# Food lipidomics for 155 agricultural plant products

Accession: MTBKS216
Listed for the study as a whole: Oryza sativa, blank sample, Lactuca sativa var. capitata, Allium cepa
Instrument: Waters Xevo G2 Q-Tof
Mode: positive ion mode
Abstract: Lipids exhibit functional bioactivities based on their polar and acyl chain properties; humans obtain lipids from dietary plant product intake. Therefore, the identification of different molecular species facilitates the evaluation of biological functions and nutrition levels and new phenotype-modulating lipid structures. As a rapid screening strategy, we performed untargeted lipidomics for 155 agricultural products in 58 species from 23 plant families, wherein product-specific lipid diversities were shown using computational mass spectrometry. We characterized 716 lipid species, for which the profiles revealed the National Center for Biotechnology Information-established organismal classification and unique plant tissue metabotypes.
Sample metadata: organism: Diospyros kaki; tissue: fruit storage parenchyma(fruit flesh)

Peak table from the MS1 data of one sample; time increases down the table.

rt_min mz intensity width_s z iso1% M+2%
8.71 718.637 3.4e2 1 - - -
8.72 862.794 5.1e2 2 - - -
8.72 167.036 3.9e2 7 - - -
8.72 199.169 3.5e2 4 - - -
8.72 1019.818 3.4e2 1 - - -
8.72 903.814 3.1e2 2 - - -
8.72 916.835 2.9e2 1 - - -
8.72 928.831 6.9e2 1 - - -
8.72 807.668 4.2e2 2 - - -
8.72 806.641 3.7e2 2 - - -
8.72 195.115 3.2e2 3 - - -
8.72 392.294 3.2e2 5 - - -
8.72 1238.145 2.8e2 2 - - -
8.72 732.651 2.8e2 2 - - -
8.73 804.632 2.4e2 2 - - -
8.73 968.869 3.7e2 3 - - -
8.73 838.786 3.4e2 3 - - -
8.73 876.788 2.8e2 2 - - -
8.73 1050.858 2.5e2 2 - - -
8.74 805.623 5.0e2 2 - - -
8.74 427.379 4.1e2 7 - - -
8.74 125.106 3.7e2 13 - - -
8.74 901.787 3.3e2 4 - - -
8.74 927.817 7.4e2 5 - - -
8.74 188.954 7.3e2 2 - - -
8.74 1047.824 3.7e2 2 - - -
8.74 137.107 2.9e2 1 - - -
8.74 142.121 2.9e2 4 - - -
8.74 199.166 2.3e2 3 - - -
8.74 155.115 5.2e2 5 - - -
8.74 941.847 4.2e2 3 1 48 -
8.74 167.031 3.7e2 3 - - -
8.74 139.045 3.0e2 2 - - -
8.74 967.855 2.8e2 2 - - -
8.74 1049.834 2.6e2 2 - - -
8.75 129.100 5.1e2 2 - - -
8.75 279.155 2.8e2 6 - - -
8.75 866.817 5.2e2 2 - - -
8.75 806.663 4.6e2 3 - - -
8.75 805.661 2.7e2 4 - - -
8.75 780.640 2.7e2 2 - - -
8.76 888.800 6.9e2 2 - - -
8.76 900.798 5.6e2 2 - - -
8.76 151.124 4.0e2 5 - - -
8.76 690.603 3.4e2 2 - - -
8.76 863.781 2.8e2 2 - - -
8.76 1076.862 2.4e2 2 - - -
8.77 114.090 3.9e2 2 - - -
8.77 183.147 3.5e2 5 - - -
8.77 1032.839 2.6e2 2 - - -
8.78 169.133 8.3e2 4 - - -
8.78 838.775 3.8e2 2 - - -
8.78 279.164 2.4e2 3 - - -
8.79 825.760 8.3e2 6 1 51 -
8.79 806.635 3.3e2 3 - - -
8.79 1276.342 2.9e2 2 - - -
8.79 778.609 2.4e2 2 - - -
8.79 279.149 2.3e2 2 - - -
8.79 151.120 3.2e2 1 - - -
8.79 893.799 2.4e2 2 - - -
8.80 171.153 4.9e2 2 - - -
8.80 807.667 6.2e2 2 - - -
8.80 891.812 4.7e2 1 - - -
8.80 137.102 2.6e2 2 - - -
8.81 183.150 5.6e2 3 - - -
8.81 155.120 5.3e2 2 - - -
8.81 301.218 4.8e2 1 - - -
8.81 838.790 2.4e2 1 - - -
8.81 966.876 2.4e2 3 - - -
8.81 1031.827 2.3e2 3 - - -
8.82 893.830 5.1e2 5 - - -
8.82 865.797 4.4e2 4 - - -
8.82 1033.827 3.1e2 2 - - -
8.82 852.791 6.6e2 6 - - -
8.82 1021.814 6.9e2 2 - - -
8.82 866.802 5.8e2 4 - - -
8.82 1277.343 3.5e2 2 - - -
8.82 142.123 3.4e2 3 - - -
8.82 199.168 2.6e2 2 - - -
8.82 678.610 2.5e2 1 - - -
8.82 158.156 2.3e2 2 - - -
8.83 917.850 4.0e2 2 - - -
8.83 137.110 2.3e2 1 - - -
8.83 892.821 8.1e2 6 - - -
8.83 882.771 2.7e2 1 - - -
8.84 167.031 5.0e2 3 - - -
8.84 1046.816 3.0e2 2 - - -
8.84 894.810 2.9e2 2 - - -
8.84 864.788 2.4e2 3 - - -
8.84 427.374 3.7e2 2 - - -
8.84 906.818 3.4e2 2 - - -
8.85 806.665 2.9e2 4 - - -
8.85 806.652 3.2e2 3 - - -
8.85 1006.882 2.8e2 2 - - -
8.85 241.201 2.4e2 2 - - -
8.86 891.820 7.3e2 2 - - -
8.86 125.108 6.5e2 5 - - -
8.86 879.815 5.4e2 3 - - -
8.86 881.755 4.7e2 5 - - -
8.86 890.808 3.8e2 2 - - -
8.86 156.137 2.7e2 2 - - -
8.86 129.104 5.1e2 7 - - -
8.86 807.658 5.1e2 3 - - -
8.86 920.839 4.4e2 5 - - -
8.86 338.345 3.0e2 2 - - -
8.86 704.619 2.6e2 2 - - -
8.86 1020.801 2.3e2 3 - - -
8.86 1218.387 6.6e2 1 - - -
8.86 993.876 5.1e2 2 - - -
8.86 787.618 3.1e2 3 - - -
8.87 905.833 5.8e2 3 - - -
8.87 838.770 5.3e2 2 - - -
8.87 678.624 2.5e2 3 - - -
8.87 992.874 4.2e2 2 - - -
8.87 946.833 3.9e2 4 - - -
8.87 383.369 3.2e2 2 - - -
8.87 1216.406 2.4e2 4 - - -
8.88 1048.855 3.0e2 3 - - -
8.88 170.132 8.1e2 3 - - -
8.89 1047.834 7.3e2 4 - - -
8.89 907.767 4.6e2 2 - - -
8.89 1018.896 4.6e2 3 - - -
8.89 1022.824 4.2e2 4 1 41 -
8.89 1218.366 4.0e2 3 - - -
8.89 866.781 3.3e2 2 - - -
8.89 409.388 3.5e2 2 - - -
8.89 704.629 7.6e2 5 - - -
8.89 190.956 7.4e2 15 - - -
8.89 1007.881 6.4e2 3 - - -
8.89 930.846 5.0e2 2 - - -
8.89 1032.835 5.0e2 2 - - -
8.90 392.286 4.2e2 4 - - -
8.90 947.846 3.4e2 2 - - -
8.90 1219.394 2.9e2 2 - - -
8.90 1217.395 2.8e2 5 - - -
8.90 946.854 4.7e2 2 - - -
8.90 932.855 3.5e2 1 - - -
8.91 690.615 5.3e2 2 - - -
8.91 167.030 3.5e2 1 - - -
8.91 992.894 3.1e2 1 - - -
8.91 158.153 2.8e2 2 - - -
8.91 207.169 2.3e2 2 - - -
8.91 905.816 7.2e2 3 - - -
8.91 930.822 6.2e2 5 1 57 -
8.92 907.763 5.0e2 3 1 89 -
8.92 879.798 4.9e2 2 - - -
8.92 890.820 4.3e2 2 - - -
8.92 923.737 4.2e2 4 - - -
8.92 125.103 2.8e2 3 - - -
8.92 1033.823 2.6e2 1 - - -
8.92 973.850 2.5e2 2 - - -
8.92 410.378 2.7e2 3 - - -
8.92 219.173 2.5e2 3 - - -
8.92 972.863 3.2e2 3 - - -
8.92 805.645 3.2e2 2 - - -
8.93 409.380 6.2e2 6 - - -
8.93 338.337 3.3e2 1 - - -
8.93 1074.858 5.8e2 1 - - -
8.93 279.155 5.1e2 2 - - -
8.93 705.643 4.2e2 2 - - -
8.94 839.779 4.5e2 2 1 34 -
8.94 142.120 4.1e2 2 - - -
8.94 129.100 3.6e2 3 - - -
8.94 705.633 3.2e2 5 - - -
8.94 545.504 2.4e2 3 - - -
8.94 807.664 5.2e2 5 - - -
8.94 908.801 4.5e2 1 - - -
8.94 1047.857 3.9e2 2 1 101 -
8.95 170.122 7.9e2 2 - - -
8.96 1033.858 5.0e2 2 - - -
8.96 129.102 4.0e2 9 - - -
8.96 151.123 3.6e2 4 - - -
8.96 972.830 3.4e2 1 - - -
8.96 146.116 3.4e2 1 - - -
8.96 905.858 2.4e2 2 - - -
8.96 878.787 2.3e2 7 - - -
8.96 199.171 3.6e2 2 - - -
8.96 369.352 2.5e2 2 - - -
8.97 1021.791 6.5e2 4 - - -
8.97 207.157 5.6e2 2 - - -
8.97 219.176 2.6e2 2 - - -
8.97 850.794 2.4e2 6 - - -
8.97 704.628 4.2e2 1 - - -
8.97 155.118 3.0e2 6 - - -
8.97 125.110 2.9e2 6 - - -
8.98 1369.233 3.3e2 1 - - -
8.98 809.663 2.4e2 2 - - -
8.98 427.371 5.2e2 4 - - -
8.98 839.792 4.7e2 2 - - -
8.98 806.655 3.1e2 3 - - -
8.99 697.589 4.3e2 4 - - -
8.99 125.105 3.5e2 4 - - -
9.00 301.214 6.2e2 3 - - -
9.00 399.391 5.7e2 5 - - -
9.00 183.150 3.9e2 6 - - -
9.00 156.136 3.0e2 4 - - -
9.00 880.808 2.8e2 3 - - -
9.00 707.662 2.7e2 5 - - -
9.00 427.375 6.1e2 6 - - -
9.00 824.746 3.1e2 3 - - -
